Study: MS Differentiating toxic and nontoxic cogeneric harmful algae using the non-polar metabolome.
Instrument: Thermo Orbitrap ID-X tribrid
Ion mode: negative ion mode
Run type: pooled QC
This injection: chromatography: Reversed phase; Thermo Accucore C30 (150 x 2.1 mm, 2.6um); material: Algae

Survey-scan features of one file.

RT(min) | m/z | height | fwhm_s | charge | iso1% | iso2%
9.85 | 337.029 | 1.3e5 | 7 | - | - | -
9.91 | 204.989 | 1.3e5 | 167 | - | - | -
9.94 | 601.029 | 1.2e5 | 85 | - | - | -
10.05 | 633.036 | 1.3e5 | 134 | - | - | -
10.15 | 300.992 | 1.3e5 | 106 | - | - | -
10.81 | 238.932 | 1.3e5 | 106 | - | - | -
10.93 | 580.865 | 1.4e5 | 82 | - | - | -
10.94 | 512.879 | 1.3e5 | 93 | - | - | -
10.98 | 772.802 | 1.4e5 | 84 | - | - | -
11.18 | 636.827 | 1.6e5 | 92 | - | - | -
11.22 | 578.868 | 4.2e5 | 93 | - | - | -
11.23 | 568.839 | 1.7e5 | 91 | - | - | -
11.24 | 638.824 | 1.4e5 | 71 | - | - | -
11.25 | 374.906 | 2.2e5 | 106 | - | - | -
11.25 | 570.837 | 1.3e5 | 56 | - | - | -
11.35 | 442.894 | 3.3e5 | 99 | - | - | -
11.38 | 646.856 | 3.9e5 | 84 | - | - | -
11.45 | 306.919 | 2.0e5 | 94 | - | - | -
11.48 | 500.853 | 1.5e5 | 97 | - | - | -
11.49 | 510.882 | 4.0e5 | 92 | - | - | -
11.52 | 716.841 | 1.2e5 | 67 | - | - | -
11.53 | 840.790 | 1.4e5 | 69 | - | - | -
11.54 | 704.815 | 2.0e5 | 77 | - | - | -
11.62 | 444.891 | 1.2e5 | 49 | - | - | -
11.68 | 648.853 | 1.7e5 | 71 | - | - | -
11.69 | 782.831 | 3.5e5 | 70 | - | - | -
11.69 | 850.819 | 2.6e5 | 44 | 1 | 26 | -
11.69 | 918.806 | 2.4e5 | 8 | - | - | -
11.70 | 714.844 | 3.9e5 | 77 | 1 | 16 | -
11.70 | 986.794 | 1.6e5 | 12 | - | - | -
11.72 | 1054.781 | 1.3e5 | 6 | - | - | -
11.72 | 753.852 | 1.2e5 | 6 | - | - | -
11.73 | 996.823 | 5.2e5 | 6 | 1 | 16 | -
11.73 | 521.915 | 1.5e5 | 8 | - | - | -
11.73 | 821.840 | 1.2e5 | 7 | - | - | -
11.74 | 1064.810 | 4.0e5 | 6 | 1 | 19 | -
11.74 | 758.866 | 3.5e5 | 5 | - | - | -
11.74 | 690.879 | 3.4e5 | 5 | - | - | -
11.74 | 826.854 | 2.4e5 | 6 | - | - | -
11.74 | 962.829 | 1.9e5 | 5 | - | - | -
11.74 | 787.846 | 1.3e5 | 7 | - | - | -
11.74 | 1234.779 | 1.2e5 | 4 | - | - | -
11.75 | 894.841 | 2.4e5 | 5 | - | - | -
11.75 | 1030.817 | 1.3e5 | 6 | - | - | -
11.75 | 254.987 | 1.3e5 | 4 | - | - | -
11.76 | 1132.798 | 2.4e5 | 6 | 1 | 25 | -
11.76 | 622.891 | 1.4e5 | 6 | - | - | -
11.76 | 250.995 | 1.2e5 | 43 | - | - | -
11.76 | 889.827 | 1.2e5 | 8 | - | - | -
11.77 | 180.973 | 3.0e5 | 9 | - | - | -
11.77 | 1200.785 | 1.7e5 | 6 | - | - | -
11.77 | 1268.773 | 1.4e5 | 5 | - | - | -
11.77 | 1098.805 | 1.2e5 | 6 | - | - | -
11.84 | 594.854 | 1.2e5 | 3 | - | - | -
11.84 | 458.880 | 1.2e5 | 4 | - | - | -
11.85 | 158.975 | 6.6e5 | 7 | 1 | 4 | -
11.90 | 162.839 | 4.2e5 | 2 | - | - | -
11.90 | 160.842 | 4.1e5 | 2 | - | - | -
11.90 | 164.836 | 1.4e5 | 4 | - | - | -
11.90 | 336.859 | 1.3e5 | 4 | - | - | -
11.91 | 190.928 | 2.1e5 | 2 | - | - | -
11.95 | 162.839 | 1.8e5 | 3 | - | - | -
